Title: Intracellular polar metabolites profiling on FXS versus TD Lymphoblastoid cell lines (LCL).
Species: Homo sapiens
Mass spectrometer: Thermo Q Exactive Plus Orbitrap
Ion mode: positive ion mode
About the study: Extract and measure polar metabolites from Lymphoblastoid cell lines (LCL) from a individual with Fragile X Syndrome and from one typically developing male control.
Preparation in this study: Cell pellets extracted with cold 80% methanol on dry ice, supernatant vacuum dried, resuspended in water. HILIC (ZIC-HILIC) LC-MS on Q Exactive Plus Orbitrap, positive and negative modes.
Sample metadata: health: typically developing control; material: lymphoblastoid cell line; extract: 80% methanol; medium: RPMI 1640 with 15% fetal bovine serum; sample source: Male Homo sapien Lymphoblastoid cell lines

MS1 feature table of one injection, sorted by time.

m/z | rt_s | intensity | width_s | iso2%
161.107 | 93 | 2.9e4 | 32 | -
174.091 | 93 | 2.9e4 | 10 | -
147.092 | 93 | 2.8e4 | 33 | -
132.081 | 93 | 2.6e4 | 29 | -
274.910 | 93 | 2.6e4 | 25 | -
152.082 | 95 | 4.1e4 | 86 | -
101.060 | 95 | 3.6e4 | 60 | -
176.107 | 95 | 3.5e4 | 38 | -
177.135 | 95 | 3.3e4 | 19 | -
235.080 | 95 | 2.9e4 | 13 | -
198.128 | 95 | 2.7e4 | 33 | -
280.163 | 96 | 3.2e4 | 7 | -
160.076 | 96 | 2.4e4 | 31 | -
104.104 | 98 | 1.5e5 | 25 | -
119.086 | 98 | 8.0e4 | 15 | -
178.086 | 98 | 4.3e4 | 61 | -
290.269 | 98 | 3.2e4 | 7 | -
195.138 | 98 | 3.1e4 | 15 | -
238.180 | 98 | 3.0e4 | 12 | -
184.170 | 98 | 2.9e4 | 22 | -
201.160 | 98 | 2.8e4 | 20 | -
190.123 | 99 | 4.6e4 | 23 | -
183.194 | 99 | 4.0e4 | 32 | -
108.058 | 99 | 3.8e4 | 22 | -
197.129 | 99 | 2.9e4 | 13 | -
483.409 | 99 | 2.8e4 | 10 | -
87.056 | 99 | 2.5e4 | 12 | -
132.121 | 100 | 3.9e4 | 15 | -
850.784 | 100 | 3.2e4 | 58 | -
141.051 | 102 | 3.0e4 | 28 | -
104.115 | 103 | 7.2e4 | 36 | -
169.122 | 103 | 3.7e4 | 86 | -
169.072 | 103 | 3.3e4 | 7 | -
369.428 | 103 | 2.8e4 | 16 | -
104.121 | 103 | 2.7e4 | 7 | -
342.337 | 105 | 4.1e5 | 6 | -
95.061 | 105 | 3.9e5 | 16 | -
104.111 | 105 | 1.6e5 | 17 | -
370.368 | 105 | 1.1e5 | 6 | -
416.373 | 105 | 4.0e4 | 95 | -
86.102 | 105 | 3.8e4 | 16 | -
332.331 | 105 | 3.3e4 | 28 | -
140.143 | 105 | 3.1e4 | 32 | -
72.045 | 105 | 3.1e4 | 22 | -
203.062 | 105 | 2.5e4 | 15 | -
127.050 | 105 | 2.2e4 | 17 | -
103.956 | 106 | 1.5e5 | 7 | -
284.197 | 106 | 1.2e5 | 39 | -
96.081 | 106 | 4.3e4 | 81 | -
115.095 | 106 | 4.0e4 | 10 | -
105.045 | 106 | 3.6e4 | 19 | -
223.181 | 106 | 3.4e4 | 9 | -
279.101 | 106 | 3.3e4 | 15 | -
120.064 | 106 | 2.9e4 | 20 | -
208.100 | 108 | 4.2e4 | 36 | -
876.800 | 108 | 3.8e4 | 13 | -
584.473 | 108 | 3.7e4 | 25 | -
520.355 | 109 | 3.5e5 | 6 | -
577.519 | 109 | 3.0e5 | 7 | -
339.289 | 109 | 2.3e5 | 9 | -
211.181 | 109 | 5.3e4 | 38 | -
822.753 | 109 | 3.5e4 | 32 | -
790.566 | 111 | 4.1e5 | 7 | -
836.545 | 111 | 3.4e5 | 9 | -
840.574 | 111 | 3.0e5 | 9 | -
492.324 | 111 | 2.4e5 | 9 | -
887.565 | 111 | 2.4e5 | 7 | 24
487.297 | 111 | 2.4e5 | 9 | -
625.519 | 111 | 2.0e5 | 7 | -
902.576 | 111 | 1.7e5 | 7 | -
788.546 | 111 | 1.6e5 | 7 | -
814.560 | 111 | 1.6e5 | 9 | -
475.297 | 111 | 1.5e5 | 9 | -
653.551 | 111 | 1.2e5 | 6 | -
930.606 | 111 | 8.8e4 | 6 | -
829.584 | 111 | 8.5e4 | 6 | -
605.551 | 111 | 7.9e4 | 7 | -
219.175 | 112 | 3.2e5 | 10 | -
702.214 | 112 | 1.8e5 | 7 | 52
812.545 | 112 | 1.6e5 | 7 | -
762.530 | 112 | 1.3e5 | 7 | -
73.717 | 112 | 1.3e5 | 7 | -
776.232 | 112 | 1.2e5 | 6 | -
670.468 | 112 | 9.2e4 | 6 | -
603.535 | 112 | 8.8e4 | 6 | -
682.363 | 112 | 8.7e4 | 6 | -
850.251 | 112 | 8.2e4 | 6 | -
531.408 | 112 | 7.7e4 | 9 | -
654.332 | 113 | 3.7e5 | 10 | -
774.544 | 113 | 2.7e5 | 11 | -
628.195 | 113 | 2.0e5 | 9 | -
554.176 | 113 | 1.5e5 | 6 | -
647.459 | 113 | 1.4e5 | 9 | -
637.305 | 113 | 1.2e5 | 7 | -
540.534 | 113 | 1.1e5 | 7 | -
700.573 | 113 | 1.0e5 | 6 | -
856.585 | 113 | 1.0e5 | 7 | -
75.609 | 113 | 8.4e4 | 6 | -
748.528 | 115 | 3.9e5 | 11 | -
790.536 | 115 | 2.6e5 | 10 | -
764.523 | 115 | 2.4e5 | 10 | -
858.600 | 115 | 1.6e5 | 13 | -
804.553 | 115 | 1.3e5 | 14 | -
466.175 | 116 | 4.2e5 | 9 | -
360.274 | 116 | 3.2e5 | 10 | -
754.538 | 116 | 2.5e5 | 14 | -
740.523 | 116 | 2.3e5 | 13 | -
860.615 | 116 | 2.0e5 | 14 | -
818.605 | 116 | 1.7e5 | 16 | -
449.149 | 116 | 1.7e5 | 7 | -
820.621 | 116 | 1.6e5 | 14 | -
862.631 | 116 | 1.4e5 | 13 | -
444.309 | 116 | 1.4e5 | 10 | -
413.338 | 116 | 1.4e5 | 9 | -
742.538 | 116 | 1.3e5 | 9 | -
716.523 | 116 | 1.1e5 | 13 | -
830.569 | 116 | 9.6e4 | 6 | -
299.258 | 118 | 4.3e5 | 17 | -
792.590 | 118 | 4.2e5 | 14 | -
768.589 | 118 | 4.2e5 | 19 | -
532.385 | 118 | 3.7e5 | 11 | -
752.558 | 118 | 3.4e5 | 23 | -
380.337 | 118 | 3.1e5 | 11 | -
271.227 | 118 | 3.0e5 | 7 | -
391.244 | 118 | 2.8e5 | 9 | -
436.342 | 118 | 2.6e5 | 10 | -
719.542 | 118 | 2.1e5 | 23 | -
86.952 | 118 | 2.1e5 | 14 | -
293.191 | 118 | 2.1e5 | 9 | -
778.574 | 118 | 2.0e5 | 13 | -
89.842 | 118 | 1.9e5 | 19 | -
822.600 | 118 | 1.9e5 | 14 | -
349.233 | 118 | 1.9e5 | 7 | -
84.285 | 118 | 1.9e5 | 16 | -
90.066 | 118 | 1.7e5 | 17 | -
820.585 | 118 | 1.4e5 | 13 | -
431.384 | 118 | 1.3e5 | 7 | -
778.538 | 118 | 1.3e5 | 9 | -
81.506 | 118 | 1.2e5 | 11 | -
318.191 | 119 | 4.3e5 | 11 | -
330.227 | 119 | 3.5e5 | 13 | -
84.620 | 119 | 3.4e5 | 14 | -
81.394 | 119 | 3.0e5 | 11 | -
438.379 | 119 | 2.8e5 | 10 | -
352.321 | 119 | 2.8e5 | 11 | -
87.400 | 119 | 2.6e5 | 21 | -
458.234 | 119 | 2.5e5 | 11 | -
277.216 | 119 | 2.3e5 | 20 | -
620.437 | 119 | 2.1e5 | 9 | -
332.243 | 119 | 2.1e5 | 10 | -
378.212 | 119 | 2.1e5 | 7 | -
281.248 | 119 | 1.9e5 | 13 | -
358.259 | 119 | 1.8e5 | 10 | -
678.507 | 119 | 1.8e5 | 16 | -
78.504 | 119 | 1.1e5 | 11 | -
363.310 | 119 | 1.1e5 | 7 | -
113.060 | 121 | 4.3e5 | 11 | -
237.112 | 121 | 4.1e5 | 11 | -
309.206 | 121 | 4.0e5 | 13 | -
449.349 | 121 | 3.3e5 | 14 | -
275.164 | 121 | 3.2e5 | 6 | -
209.117 | 121 | 3.2e5 | 20 | -
746.605 | 121 | 3.2e5 | 27 | -
400.233 | 121 | 3.0e5 | 6 | -
299.185 | 121 | 2.5e5 | 11 | -
488.301 | 121 | 1.9e5 | 11 | -
360.311 | 121 | 1.9e5 | 7 | -
374.253 | 121 | 1.7e5 | 16 | -
716.558 | 121 | 1.7e5 | 24 | -
397.201 | 121 | 1.6e5 | 7 | -
314.269 | 121 | 1.4e5 | 7 | -
388.269 | 121 | 1.3e5 | 7 | -
269.175 | 122 | 4.2e5 | 11 | -
401.254 | 122 | 4.1e5 | 10 | -
418.280 | 122 | 3.9e5 | 10 | -
195.138 | 122 | 3.6e5 | 11 | -
395.243 | 122 | 3.3e5 | 10 | -
360.238 | 122 | 3.3e5 | 14 | -
371.243 | 122 | 3.1e5 | 10 | -
434.275 | 122 | 3.1e5 | 13 | -
281.102 | 122 | 3.1e5 | 7 | -
718.574 | 122 | 3.0e5 | 24 | -
430.203 | 122 | 3.0e5 | 11 | -
119.049 | 122 | 3.0e5 | 11 | -
369.169 | 122 | 2.9e5 | 13 | -
253.180 | 122 | 2.8e5 | 11 | -
701.559 | 122 | 2.8e5 | 19 | -
402.248 | 122 | 2.7e5 | 11 | -
342.227 | 122 | 2.4e5 | 17 | -
431.207 | 122 | 2.4e5 | 10 | -
576.411 | 122 | 2.4e5 | 13 | -
346.259 | 122 | 2.3e5 | 21 | -
255.123 | 122 | 2.3e5 | 9 | -
446.310 | 122 | 2.3e5 | 9 | -
444.259 | 122 | 2.2e5 | 10 | -
424.363 | 122 | 2.1e5 | 11 | -
325.201 | 122 | 2.1e5 | 17 | -
249.185 | 122 | 2.1e5 | 9 | -
111.081 | 122 | 2.1e5 | 20 | -
505.412 | 122 | 2.0e5 | 10 | -
474.249 | 122 | 2.0e5 | 9 | -
258.170 | 122 | 1.8e5 | 19 | -
399.238 | 122 | 1.8e5 | 6 | -
530.288 | 122 | 1.8e5 | 6 | -
369.227 | 122 | 1.8e5 | 6 | -
362.217 | 122 | 1.7e5 | 10 | -
253.216 | 122 | 1.6e5 | 9 | -
84.508 | 122 | 1.5e5 | 14 | -
334.186 | 122 | 1.5e5 | 10 | -
295.118 | 122 | 1.3e5 | 7 | -
372.238 | 122 | 1.2e5 | 6 | -
692.523 | 122 | 1.2e5 | 13 | -
316.248 | 122 | 1.0e5 | 6 | -
484.190 | 122 | 9.5e4 | 9 | -
383.243 | 123 | 4.1e5 | 10 | -
297.170 | 123 | 3.3e5 | 11 | -
346.222 | 123 | 3.2e5 | 13 | -
369.351 | 123 | 3.1e5 | 17 | -
184.073 | 123 | 3.0e5 | 20 | -
283.202 | 123 | 2.8e5 | 9 | -
293.211 | 123 | 2.6e5 | 14 | -
332.279 | 123 | 2.5e5 | 9 | -
320.207 | 123 | 2.4e5 | 14 | -
327.217 | 123 | 2.1e5 | 17 | -
769.593 | 123 | 2.1e5 | 21 | -
181.122 | 123 | 2.0e5 | 16 | -
374.290 | 123 | 1.8e5 | 14 | -
392.228 | 123 | 1.6e5 | 7 | -
139.112 | 123 | 1.6e5 | 23 | -
427.233 | 123 | 1.3e5 | 9 | -
420.259 | 123 | 1.1e5 | 7 | -
281.175 | 125 | 3.8e5 | 13 | -
121.101 | 125 | 3.3e5 | 13 | -
95.086 | 125 | 3.1e5 | 26 | -
358.222 | 125 | 2.6e5 | 14 | -
257.175 | 125 | 2.6e5 | 6 | -
448.291 | 125 | 2.6e5 | 16 | -
251.164 | 125 | 2.5e5 | 9 | -
123.117 | 125 | 2.4e5 | 26 | -
239.128 | 125 | 2.1e5 | 23 | -
137.096 | 125 | 2.1e5 | 21 | -
239.164 | 125 | 2.0e5 | 11 | -
78.175 | 125 | 2.0e5 | 19 | -
167.107 | 125 | 1.9e5 | 23 | -
81.618 | 125 | 1.9e5 | 26 | -
211.169 | 125 | 1.6e5 | 20 | -
304.212 | 125 | 1.4e5 | 13 | -
348.238 | 125 | 1.3e5 | 10 | -
380.228 | 125 | 1.2e5 | 10 | -
272.185 | 126 | 3.6e5 | 13 | -
675.543 | 126 | 3.2e5 | 17 | -
274.165 | 126 | 3.0e5 | 10 | -
300.217 | 126 | 3.0e5 | 14 | -
721.557 | 126 | 3.0e5 | 20 | -
86.061 | 126 | 2.9e5 | 20 | -
419.170 | 126 | 2.6e5 | 10 | -
161.129 | 126 | 2.6e5 | 10 | -
314.196 | 126 | 2.4e5 | 13 | -
101.060 | 126 | 2.1e5 | 20 | -
125.096 | 126 | 2.1e5 | 23 | -
193.122 | 126 | 2.0e5 | 27 | -
165.091 | 126 | 2.0e5 | 26 | -
209.154 | 126 | 2.0e5 | 23 | -
800.615 | 126 | 2.0e5 | 24 | -
163.075 | 126 | 1.9e5 | 16 | -
127.076 | 126 | 1.9e5 | 10 | -
153.091 | 126 | 1.7e5 | 19 | -
406.280 | 126 | 1.6e5 | 14 | -
183.138 | 126 | 1.4e5 | 14 | -
720.586 | 126 | 1.3e5 | 24 | -
288.217 | 126 | 1.3e5 | 9 | -
221.117 | 126 | 1.3e5 | 16 | -
87.511 | 126 | 1.2e5 | 19 | -
780.589 | 126 | 1.1e5 | 20 | -
748.581 | 128 | 4.0e5 | 27 | -
230.175 | 128 | 3.9e5 | 10 | -
350.217 | 128 | 3.8e5 | 10 | -
71.051 | 128 | 3.3e5 | 9 | -
177.112 | 128 | 3.1e5 | 19 | -
251.200 | 128 | 3.1e5 | 17 | -
243.207 | 128 | 2.0e5 | 7 | -
235.154 | 128 | 1.9e5 | 13 | -
689.559 | 128 | 1.9e5 | 16 | -
432.261 | 128 | 1.9e5 | 10 | -
262.165 | 128 | 1.9e5 | 16 | -
99.081 | 128 | 1.8e5 | 11 | -
747.608 | 128 | 1.8e5 | 21 | -
289.153 | 128 | 1.8e5 | 10 | -
185.117 | 128 | 1.5e5 | 10 | -
288.180 | 128 | 1.3e5 | 21 | -
315.180 | 129 | 3.3e5 | 14 | -
214.180 | 129 | 3.3e5 | 24 | -
376.233 | 129 | 3.1e5 | 16 | -
287.222 | 129 | 2.6e5 | 14 | -
227.128 | 129 | 2.5e5 | 17 | -
291.116 | 129 | 2.4e5 | 6 | -
327.180 | 129 | 2.1e5 | 17 | -
228.232 | 129 | 1.8e5 | 24 | -
301.164 | 129 | 1.5e5 | 21 | -
133.101 | 129 | 1.4e5 | 34 | -
151.075 | 129 | 1.3e5 | 13 | -
706.592 | 131 | 3.7e5 | 24 | -
335.106 | 131 | 3.4e5 | 7 | -
313.164 | 131 | 3.2e5 | 9 | -
291.180 | 131 | 2.8e5 | 7 | -
285.170 | 131 | 2.7e5 | 11 | -
336.238 | 131 | 2.6e5 | 9 | -
731.606 | 131 | 2.6e5 | 21 | -
192.102 | 131 | 2.3e5 | 6 | -
333.189 | 131 | 2.2e5 | 10 | -
141.091 | 131 | 2.1e5 | 24 | -
744.589 | 131 | 1.9e5 | 27 | -
274.201 | 131 | 1.8e5 | 16 | -
243.159 | 131 | 1.7e5 | 13 | -
206.139 | 131 | 1.5e5 | 7 | -
139.075 | 131 | 1.5e5 | 21 | -
476.323 | 131 | 1.4e5 | 11 | -
278.160 | 131 | 1.2e5 | 11 | -
161.096 | 132 | 4.4e5 | 9 | -
97.065 | 132 | 4.1e5 | 20 | -
229.144 | 132 | 3.8e5 | 13 | -
259.202 | 132 | 3.3e5 | 6 | -
169.086 | 132 | 2.8e5 | 14 | -
160.043 | 132 | 2.8e5 | 7 | -
336.202 | 132 | 2.7e5 | 17 | -
331.248 | 132 | 2.4e5 | 13 | -
225.196 | 132 | 2.2e5 | 9 | -
155.107 | 132 | 2.2e5 | 24 | -
253.143 | 132 | 2.1e5 | 17 | -
378.248 | 132 | 1.6e5 | 19 | -
290.159 | 132 | 1.5e5 | 10 | -
272.222 | 132 | 1.3e5 | 7 | -
306.191 | 132 | 1.3e5 | 11 | -
213.148 | 132 | 1.0e5 | 11 | -
608.385 | 133 | 3.6e5 | 7 | -
115.076 | 133 | 2.3e5 | 24 | -
259.154 | 133 | 1.9e5 | 10 | -
215.176 | 133 | 1.9e5 | 10 | -
364.233 | 133 | 1.3e5 | 16 | -
241.143 | 133 | 1.2e5 | 17 | -
322.222 | 133 | 1.1e5 | 7 | -
186.149 | 133 | 1.1e5 | 9 | -
257.138 | 133 | 1.1e5 | 9 | -
749.587 | 133 | 1.0e5 | 19 | -
109.102 | 135 | 3.5e5 | 26 | -
216.196 | 135 | 3.4e5 | 9 | -
169.122 | 135 | 3.3e5 | 11 | -
159.117 | 135 | 2.0e5 | 9 | -
151.112 | 135 | 1.8e5 | 16 | -
560.328 | 135 | 1.7e5 | 11 | -
352.233 | 135 | 1.3e5 | 9 | -
304.175 | 135 | 9.6e4 | 9 | -
382.243 | 135 | 8.2e4 | 9 | -
260.186 | 136 | 3.5e5 | 10 | -
172.133 | 136 | 3.4e5 | 16 | -
213.112 | 136 | 2.4e5 | 10 | -
390.285 | 136 | 1.9e5 | 16 | -
229.199 | 138 | 3.3e5 | 21 | -
198.185 | 138 | 3.1e5 | 7 | -
453.210 | 138 | 2.2e5 | 10 | -
193.159 | 138 | 2.0e5 | 24 | -
247.094 | 138 | 1.6e5 | 16 | -
208.170 | 138 | 1.5e5 | 7 | -
474.291 | 138 | 1.5e5 | 9 | -
158.118 | 138 | 1.3e5 | 20 | -
186.222 | 138 | 8.4e4 | 9 | -
193.144 | 139 | 3.0e5 | 9 | -
333.263 | 139 | 2.7e5 | 17 | -
418.246 | 139 | 2.5e5 | 10 | -
273.254 | 139 | 1.7e5 | 17 | -
190.032 | 139 | 1.6e5 | 6 | -
516.301 | 139 | 1.6e5 | 9 | -
223.119 | 139 | 1.5e5 | 7 | -
156.138 | 139 | 1.4e5 | 19 | -
787.667 | 139 | 8.3e4 | 10 | -
434.181 | 141 | 4.4e5 | 7 | -
417.154 | 141 | 4.0e5 | 7 | -
343.295 | 141 | 3.5e5 | 9 | -
174.113 | 141 | 3.1e5 | 10 | -
265.128 | 141 | 2.8e5 | 9 | -
472.275 | 141 | 2.8e5 | 10 | -
462.212 | 141 | 2.7e5 | 7 | -
307.114 | 141 | 2.6e5 | 24 | -
404.227 | 141 | 2.2e5 | 6 | -
321.173 | 141 | 1.8e5 | 6 | -
194.118 | 141 | 1.7e5 | 34 | -
195.102 | 141 | 1.7e5 | 10 | -
121.086 | 141 | 1.1e5 | 13 | -
327.144 | 142 | 4.2e5 | 9 | -
89.060 | 142 | 4.2e5 | 13 | -
428.249 | 142 | 3.2e5 | 9 | -
275.146 | 142 | 2.8e5 | 10 | -
365.157 | 142 | 2.8e5 | 7 | -
813.683 | 142 | 2.7e5 | 24 | -
187.094 | 142 | 2.2e5 | 6 | -
219.113 | 142 | 2.1e5 | 9 | -
393.209 | 142 | 2.0e5 | 9 | -
210.170 | 142 | 1.9e5 | 7 | -
409.183 | 142 | 1.8e5 | 9 | -
282.191 | 142 | 1.6e5 | 17 | -
